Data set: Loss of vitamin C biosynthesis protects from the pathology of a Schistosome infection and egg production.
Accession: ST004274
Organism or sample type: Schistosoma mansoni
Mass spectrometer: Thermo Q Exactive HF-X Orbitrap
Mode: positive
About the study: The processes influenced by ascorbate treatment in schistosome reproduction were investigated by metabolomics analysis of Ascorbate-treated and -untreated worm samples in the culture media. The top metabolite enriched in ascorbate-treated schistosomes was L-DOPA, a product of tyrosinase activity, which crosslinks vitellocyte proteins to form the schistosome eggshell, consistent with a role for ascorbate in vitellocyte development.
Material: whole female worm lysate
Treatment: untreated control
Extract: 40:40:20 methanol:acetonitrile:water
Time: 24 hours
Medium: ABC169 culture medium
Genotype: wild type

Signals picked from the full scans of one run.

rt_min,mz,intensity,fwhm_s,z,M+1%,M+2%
9.61,189.073,1.2e5,25,-,-,-
9.61,156.065,1.1e5,13,-,-,-
9.61,611.023,1.1e5,13,-,-,-
9.61,141.065,9.8e4,13,-,-,-
9.61,132.076,8.0e4,20,-,-,-
9.61,605.016,7.8e4,11,-,-,-
9.61,252.048,6.1e4,21,-,-,-
9.61,111.068,5.7e4,14,-,-,-
9.63,364.064,1.2e6,10,1,8,-
9.63,152.056,4.6e5,9,-,-,-
9.63,426.989,2.8e5,10,-,-,-
9.63,126.102,1.3e5,24,-,-,-
9.63,128.953,1.3e5,17,-,-,-
9.63,144.927,9.8e4,31,-,-,-
9.63,402.020,9.8e4,7,-,-,-
9.63,626.997,9.5e4,8,-,-,-
9.63,87.091,6.8e4,11,-,-,-
9.65,405.008,1.8e6,10,1,8,-
9.65,538.125,7.6e5,11,1,15,-
9.65,98.984,7.0e5,8,-,-,-
9.65,225.015,6.7e5,9,-,-,-
9.65,201.983,5.0e5,11,-,-,-
9.65,584.086,4.6e5,10,1,17,-
9.65,261.036,2.8e5,11,-,-,-
9.65,320.973,1.7e5,10,-,-,-
9.65,298.991,1.6e5,10,-,-,-
9.65,156.081,1.6e5,17,-,-,-
9.65,442.964,1.1e5,8,-,-,-
9.65,403.178,7.5e4,8,-,-,-
9.65,356.144,7.3e4,13,-,-,-
9.65,354.284,7.1e4,25,-,-,-
9.65,576.080,6.7e4,6,-,-,-
9.65,123.080,5.9e4,15,-,-,-
9.65,963.465,5.3e4,15,-,-,-
9.67,127.039,8.8e5,9,-,-,-
9.67,283.018,7.1e5,9,-,-,-
9.67,278.063,4.1e5,10,-,-,-
9.67,207.005,3.7e5,10,-,-,-
9.67,93.044,2.6e5,39,-,-,-
9.67,97.028,2.6e5,15,-,-,-
9.67,422.034,2.2e5,14,-,-,-
9.67,589.042,2.0e5,10,-,-,-
9.67,305.000,1.6e5,14,-,-,-
9.67,560.107,1.4e5,8,-,-,-
9.67,140.010,1.2e5,10,-,-,-
9.67,178.058,9.5e4,17,-,-,-
9.67,421.172,5.5e4,13,-,-,-
9.67,149.070,5.4e4,28,-,-,-
9.67,109.101,5.4e4,13,-,-,-
9.69,178.086,7.8e4,24,-,-,-
9.69,150.112,7.6e4,13,-,-,-
9.69,213.093,6.0e4,5,-,-,-
9.69,99.044,5.7e4,7,-,-,-
9.69,90.056,4.2e4,10,-,-,-
9.71,72.044,7.5e4,36,-,-,-
9.71,171.076,5.5e4,13,-,-,-
9.75,88.076,2.5e6,24,-,-,-
9.75,156.073,2.8e5,23,-,-,-
9.75,333.167,9.1e4,34,-,-,-
9.75,104.992,8.2e4,26,-,-,-
9.75,87.055,7.2e4,38,-,-,-
9.75,169.097,4.7e4,18,-,-,-
9.77,150.058,1.7e5,25,-,-,-
9.77,348.139,1.4e5,15,-,-,-
9.77,430.087,1.1e5,21,-,-,-
9.77,373.228,9.9e4,22,-,-,-
9.77,136.087,6.4e4,20,-,-,-
9.77,228.232,5.8e4,6,-,-,-
9.79,369.121,1.2e5,29,-,-,-
9.79,269.991,1.2e5,13,-,-,-
9.81,228.195,1.4e5,59,-,-,-
9.81,105.074,5.9e4,7,-,-,-
9.82,165.050,2.3e6,6,-,-,-
9.82,248.009,1.9e6,7,-,-,-
9.82,212.139,5.5e5,39,-,-,-
9.82,277.102,3.3e5,8,-,-,-
9.82,950.708,1.5e5,5,-,-,-
9.82,78.956,1.0e5,38,-,-,-
9.82,391.145,9.4e4,17,-,-,-
9.82,810.599,9.1e4,8,-,-,-
9.84,107.060,9.6e4,45,-,-,-
9.84,81.070,9.6e4,10,-,-,-
9.84,628.380,9.0e4,11,-,-,-
9.84,89.079,8.8e4,20,-,-,-
9.84,284.221,7.5e4,9,-,-,-
9.84,719.089,7.4e4,9,-,-,-
9.84,354.285,7.2e4,7,-,-,-
9.84,152.070,6.9e4,9,-,-,-
9.86,590.424,8.5e4,39,-,-,-
9.86,74.060,6.3e4,13,-,-,-
9.88,175.144,6.9e5,21,-,-,-
9.88,627.198,2.8e5,14,-,-,-
9.88,551.965,2.7e5,11,-,-,-
9.88,567.939,1.8e5,14,-,-,-
9.88,270.147,1.7e5,25,-,-,-
9.88,199.107,1.3e5,55,-,-,-
9.88,950.928,1.2e5,9,-,-,-
9.88,320.108,1.2e5,21,-,-,-
9.88,591.979,1.2e5,13,-,-,-
9.88,168.068,1.0e5,21,-,-,-
9.88,294.100,9.7e4,14,-,-,-
9.88,584.355,8.7e4,6,-,-,-
9.88,82.065,7.6e4,9,-,-,-
9.88,142.086,6.0e4,7,-,-,-
9.88,186.076,5.8e4,9,-,-,-
9.90,313.142,2.4e5,77,-,-,-
9.90,447.115,1.7e5,15,-,-,-
9.90,127.086,1.5e5,36,-,-,-
9.90,589.908,1.4e5,16,-,-,-
9.90,116.094,6.6e4,67,-,-,-
9.92,507.978,4.2e5,11,-,-,-
9.92,567.927,4.2e5,21,1,23,-
9.92,136.021,1.7e5,8,-,-,-
9.92,195.122,1.4e5,54,-,-,-
9.92,272.017,1.4e5,71,-,-,-
9.92,158.012,1.3e5,9,-,-,-
9.92,365.206,1.3e5,16,-,-,-
9.92,248.058,1.2e5,13,-,-,-
9.92,430.088,1.1e5,29,-,-,-
9.92,247.093,1.1e5,37,-,-,-
9.92,194.154,1.0e5,46,-,-,-
9.92,370.294,1.0e5,96,-,-,-
9.92,378.132,8.6e4,11,-,-,-
9.92,112.075,6.7e4,16,-,-,-
9.94,263.087,6.2e5,8,-,-,-
9.94,140.002,5.5e5,13,-,-,-
9.94,123.040,1.2e5,11,-,-,-
9.94,202.180,1.2e5,8,-,-,-
9.94,951.160,1.2e5,9,-,-,-
9.94,560.923,1.1e5,6,-,-,-
9.94,141.065,9.0e4,21,-,-,-
9.94,113.090,8.4e4,11,-,-,-
9.94,567.969,7.2e4,10,-,-,-
9.94,209.153,6.6e4,9,-,-,-
9.94,137.070,5.8e4,10,-,-,-
9.96,206.077,4.2e5,13,-,-,-
9.96,154.004,2.9e5,13,-,-,-
9.96,508.215,2.5e5,11,-,-,-
9.96,525.028,2.4e5,14,-,-,-
9.96,204.994,2.3e5,14,-,-,-
9.96,126.999,2.2e5,14,-,-,-
9.96,225.397,2.1e5,15,-,-,-
9.96,246.206,2.0e5,54,-,-,-
9.96,950.823,2.0e5,19,-,-,-
9.96,213.094,1.6e5,10,-,-,-
9.96,224.127,1.6e5,11,-,-,-
9.96,458.346,1.5e5,38,-,-,-
9.96,127.000,1.3e5,11,-,-,-
9.96,124.024,1.3e5,11,-,-,-
9.96,204.086,1.2e5,26,-,-,-
9.96,121.065,1.0e5,29,-,-,-
9.96,118.065,9.6e4,14,-,-,-
9.96,533.998,9.2e4,15,-,-,-
9.96,228.231,8.5e4,14,-,-,-
9.96,164.066,7.2e4,13,-,-,-
9.96,148.096,6.7e4,10,-,-,-
9.96,111.091,6.5e4,8,-,-,-
9.96,77.826,5.9e4,7,-,-,-
9.98,551.953,1.3e6,19,1,29,16
9.98,586.974,1.2e6,10,1,12,-
9.98,1014.996,1.2e6,10,1,32,7
9.98,1036.967,8.8e5,10,1,37,20
9.98,377.129,6.7e5,11,-,-,-
9.98,589.007,6.4e5,13,1,23,20
9.98,410.025,3.8e5,11,-,-,-
9.98,183.061,3.8e5,11,-,-,-
9.98,627.947,3.4e5,14,-,-,-
9.98,199.039,3.1e5,14,-,-,-
9.98,348.069,2.4e5,13,-,-,-
9.98,194.084,2.1e5,24,-,-,-
9.98,507.794,1.8e5,16,-,-,-
9.98,628.001,1.6e5,14,-,-,-
9.98,94.045,1.1e5,10,-,-,-
9.98,601.950,1.0e5,11,-,-,-
9.98,300.470,9.9e4,38,-,-,-
9.98,257.149,7.7e4,33,-,-,-
10.00,293.097,8.9e5,14,-,-,-
10.00,545.958,7.1e5,19,1,16,-
10.00,222.054,5.1e5,10,-,-,-
10.00,546.997,3.5e5,13,-,-,-
10.00,212.038,3.0e5,24,-,-,-
10.00,507.788,2.6e5,8,-,-,-
10.00,206.991,1.4e5,19,-,-,-
10.00,112.050,1.4e5,26,-,-,-
10.00,167.081,1.2e5,11,-,-,-
10.00,212.115,1.2e5,7,-,-,-
10.00,208.990,1.1e5,18,-,-,-
10.00,95.085,1.0e5,50,-,-,-
10.00,512.196,1.0e5,18,-,-,-
10.00,563.921,1.0e5,11,-,-,-
10.00,130.159,9.7e4,59,-,-,-
10.00,340.080,9.3e4,7,-,-,-
10.00,583.904,9.0e4,9,-,-,-
10.00,160.060,8.9e4,8,-,-,-
10.00,251.069,8.1e4,26,-,-,-
10.00,132.491,7.2e4,7,-,-,-
10.02,249.071,8.3e5,9,-,-,-
10.02,744.080,3.8e5,11,1,32,-
10.02,221.084,1.7e5,33,-,-,-
10.02,159.076,1.3e5,17,-,-,-
10.02,313.175,1.0e5,28,-,-,-
10.02,212.164,1.0e5,7,-,-,-
10.03,102.034,1.9e5,14,-,-,-
10.03,212.077,1.4e5,5,-,-,-
10.03,573.934,1.2e5,24,-,-,-
10.03,212.084,1.1e5,23,-,-,-
10.05,383.216,1.6e5,26,-,-,-
10.05,196.003,1.5e5,16,-,-,-
10.05,195.976,1.0e5,9,-,-,-
10.07,212.153,1.7e5,9,-,-,-
10.07,97.028,1.6e5,14,-,-,-
10.09,613.157,8.5e5,13,1,23,-
10.09,405.008,6.5e5,11,-,-,-
10.09,426.989,1.5e5,11,-,-,-
10.09,669.077,1.3e5,21,-,-,-
10.09,307.083,1.2e5,11,-,-,-
10.09,172.116,1.0e5,76,-,-,-
10.09,114.073,9.6e4,57,-,-,-
10.09,366.139,8.7e4,23,-,-,-
10.09,117.102,7.7e4,30,-,-,-
10.11,239.105,4.2e5,15,-,-,-
10.11,422.034,3.5e5,14,-,-,-
10.11,309.164,2.9e5,23,-,-,-
10.11,306.092,1.2e5,15,-,-,-
10.11,914.843,1.2e5,10,2,105,-
10.11,239.148,1.1e5,40,-,-,-
10.13,635.138,8.8e4,7,-,-,-
10.15,76.076,2.1e6,15,-,-,-
10.15,96.063,1.5e5,17,-,-,-
10.15,132.076,1.1e5,12,-,-,-
10.15,405.198,1.1e5,16,-,-,-
10.15,399.143,1.0e5,10,-,-,-
10.15,104.992,7.5e4,9,-,-,-
10.15,143.081,6.9e4,36,-,-,-
10.15,82.065,6.5e4,10,-,-,-
10.15,110.050,5.9e4,13,-,-,-
10.15,107.060,5.2e4,9,-,-,-
10.17,88.076,2.5e6,22,-,-,-
10.17,112.087,1.6e6,20,-,-,-
10.17,226.179,2.3e5,50,-,-,-
10.17,144.927,1.6e5,13,-,-,-
10.17,363.113,1.5e5,17,-,-,-
10.17,97.076,1.4e5,8,-,-,-
10.17,414.320,1.4e5,31,-,-,-
10.17,152.070,9.1e4,23,-,-,-
10.17,333.168,8.3e4,18,-,-,-
10.17,185.092,8.1e4,41,-,-,-
10.17,252.048,7.2e4,10,-,-,-
10.17,128.081,7.2e4,15,-,-,-
10.17,373.228,6.7e4,10,-,-,-
10.19,234.076,1.2e6,15,1,6,-
10.19,250.050,9.0e5,16,-,-,-
10.19,471.217,2.0e5,14,-,-,-
10.19,157.073,1.9e5,16,-,-,-
10.19,744.858,1.6e5,31,-,-,-
10.19,819.043,1.5e5,14,-,-,-
10.19,82.052,1.4e5,18,-,-,-
10.19,238.037,1.3e5,14,-,-,-
10.19,78.956,1.3e5,15,-,-,-
10.19,675.280,1.2e5,12,-,-,-
10.19,129.102,9.2e4,41,-,-,-
10.19,136.086,8.6e4,23,-,-,-
10.19,193.001,7.9e4,22,-,-,-
10.19,190.107,7.7e4,16,-,-,-
10.19,915.845,7.5e4,10,-,-,-
10.21,444.029,1.3e6,12,1,10,-
10.21,590.087,4.2e5,12,1,20,-
10.21,239.094,1.3e5,121,-,-,-
10.21,817.808,1.2e5,8,-,-,-
10.21,118.064,8.9e4,8,-,-,-
10.21,391.283,6.7e4,46,-,-,-
10.23,156.079,4.4e5,9,-,-,-
10.23,206.151,2.8e5,14,2,27,-
10.23,466.011,2.0e5,10,-,-,-
10.23,156.113,2.0e5,18,-,-,-
10.23,156.041,1.9e5,10,-,-,-
10.23,744.502,1.2e5,10,-,-,-
10.23,111.091,1.1e5,39,-,-,-
10.23,590.423,8.9e4,24,-,-,-
10.23,216.122,8.2e4,32,-,-,-
10.23,213.093,6.7e4,9,-,-,-
10.25,128.953,1.6e5,14,-,-,-
10.25,156.066,9.1e4,12,-,-,-
10.25,142.947,8.8e4,9,-,-,-
10.25,156.088,6.7e4,14,-,-,-
10.25,158.153,6.1e4,10,-,-,-
10.26,404.024,4.4e5,10,-,-,-
10.26,909.936,1.9e5,5,-,-,-
10.26,909.823,1.7e5,8,-,-,-
10.26,126.102,1.1e5,18,-,-,-
10.26,236.148,7.3e4,12,-,-,-
10.26,94.929,6.7e4,12,-,-,-
10.26,105.074,6.6e4,13,-,-,-
10.28,818.842,1.7e5,9,-,-,-
10.28,92.070,1.5e5,13,-,-,-
10.28,156.081,1.2e5,14,-,-,-
10.28,749.907,1.0e5,10,-,-,-
10.28,154.044,7.7e4,16,-,-,-
10.28,950.816,7.3e4,12,-,-,-
10.32,171.112,1.3e6,147,-,-,-
10.32,315.079,5.6e5,6,-,-,-
10.32,819.246,1.7e5,7,-,-,-
10.32,265.130,1.5e5,43,-,-,-
10.32,180.894,1.2e5,10,-,-,-
10.32,205.154,1.0e5,24,-,-,-
10.32,202.107,1.0e5,28,-,-,-
10.32,331.044,8.6e4,9,-,-,-
10.34,162.112,2.6e5,95,-,-,-
10.34,164.128,2.2e5,20,-,-,-
10.34,442.145,1.6e5,8,-,-,-
10.34,125.107,1.3e5,16,-,-,-
10.34,118.064,1.0e5,9,-,-,-
10.34,89.079,9.9e4,47,-,-,-
10.34,230.963,9.3e4,9,-,-,-
10.34,313.174,6.8e4,14,-,-,-
10.34,188.092,4.7e4,7,-,-,-
10.34,196.868,4.5e4,5,-,-,-
10.36,744.675,1.2e5,17,-,-,-
10.36,89.071,9.8e4,62,-,-,-
10.36,257.149,7.7e4,18,-,-,-
10.36,151.096,6.5e4,16,-,-,-
10.38,208.982,3.8e5,11,-,-,-
10.38,258.109,3.5e5,7,-,-,-
10.38,299.084,1.7e5,16,-,-,-
10.38,744.768,1.6e5,14,-,-,-
10.38,315.058,8.2e4,7,-,-,-
10.38,136.075,7.6e4,15,-,-,-
10.38,107.060,7.5e4,16,-,-,-
10.38,168.068,7.4e4,11,-,-,-
10.38,118.064,7.3e4,10,-,-,-
10.38,328.930,7.0e4,7,-,-,-
10.38,634.450,5.8e4,8,-,-,-
10.38,350.119,5.8e4,9,-,-,-
10.38,133.060,4.6e4,11,-,-,-
10.40,212.100,3.8e5,16,-,-,-
10.40,212.101,3.0e5,14,-,-,-
10.40,204.026,1.3e5,11,-,-,-
10.40,467.994,7.0e4,11,-,-,-
10.42,277.102,2.4e6,10,1,6,-
10.42,259.092,6.8e5,10,1,13,-
10.42,212.038,1.6e5,15,-,-,-
10.42,241.081,1.2e5,8,-,-,-
10.42,140.994,1.2e5,10,-,-,-
10.42,212.104,1.1e5,5,-,-,-
10.42,116.072,8.8e4,11,-,-,-
10.42,148.096,8.1e4,32,-,-,-
10.42,204.086,6.5e4,13,-,-,-
10.42,344.227,5.9e4,16,-,-,-
10.44,187.000,6.2e5,10,-,-,-
10.44,262.887,4.1e5,14,-,-,-
10.44,146.980,2.6e5,28,-,-,-
10.44,132.065,1.8e5,17,-,-,-
10.44,160.060,1.6e5,16,-,-,-
10.44,257.931,1.3e5,10,-,-,-
10.44,137.983,8.7e4,9,-,-,-
10.44,248.021,8.7e4,6,-,-,-
10.44,145.097,7.0e4,18,-,-,-
10.46,183.964,1.6e5,17,-,-,-
10.46,174.886,1.6e5,15,-,-,-
10.46,252.976,1.1e5,8,-,-,-
10.46,364.133,9.8e4,11,-,-,-
10.46,627.937,8.4e4,11,-,-,-
10.46,455.841,8.3e4,7,-,-,-
10.46,133.027,7.5e4,6,-,-,-
10.46,162.034,6.1e4,10,-,-,-
10.46,450.885,5.5e4,7,-,-,-
10.48,142.938,6.8e5,14,-,-,-
10.48,294.834,2.2e5,14,-,-,-
10.48,398.809,1.7e5,14,-,-,-
10.48,228.231,6.0e4,8,-,-,-
10.49,263.087,1.0e6,10,1,7,-
10.49,278.861,6.0e5,14,-,-,-
10.49,158.912,5.1e5,14,-,-,-
10.49,382.835,1.8e5,10,-,-,-
10.49,285.068,1.5e5,11,-,-,-
10.49,414.783,1.2e5,13,-,-,-
10.49,193.001,7.3e4,32,-,-,-
10.49,170.096,5.5e4,8,-,-,-
10.51,212.102,1.6e5,35,-,-,-
10.51,628.063,1.2e5,9,-,-,-
10.51,255.157,9.9e4,37,-,-,-
10.51,213.093,9.2e4,13,-,-,-
10.51,518.758,7.2e4,10,-,-,-
10.51,777.762,6.7e4,8,-,-,-
10.51,239.138,6.1e4,17,-,-,-
10.53,310.200,1.6e5,32,-,-,-
10.53,295.102,1.5e5,17,-,-,-
10.53,134.044,1.1e5,46,-,-,-
10.53,137.065,9.2e4,15,-,-,-
10.53,74.060,6.8e4,21,-,-,-
10.53,300.842,5.8e4,7,-,-,-
10.53,242.174,5.7e4,11,-,-,-
10.55,606.081,3.7e5,11,-,-,-
10.55,245.076,1.9e5,10,-,-,-
10.55,819.142,1.6e5,24,-,-,-
10.55,164.920,1.4e5,14,-,-,-
10.55,869.082,1.3e5,6,-,-,-
10.55,207.017,1.0e5,46,-,-,-
10.55,909.937,8.4e4,8,-,-,-
10.55,202.179,8.3e4,37,-,-,-
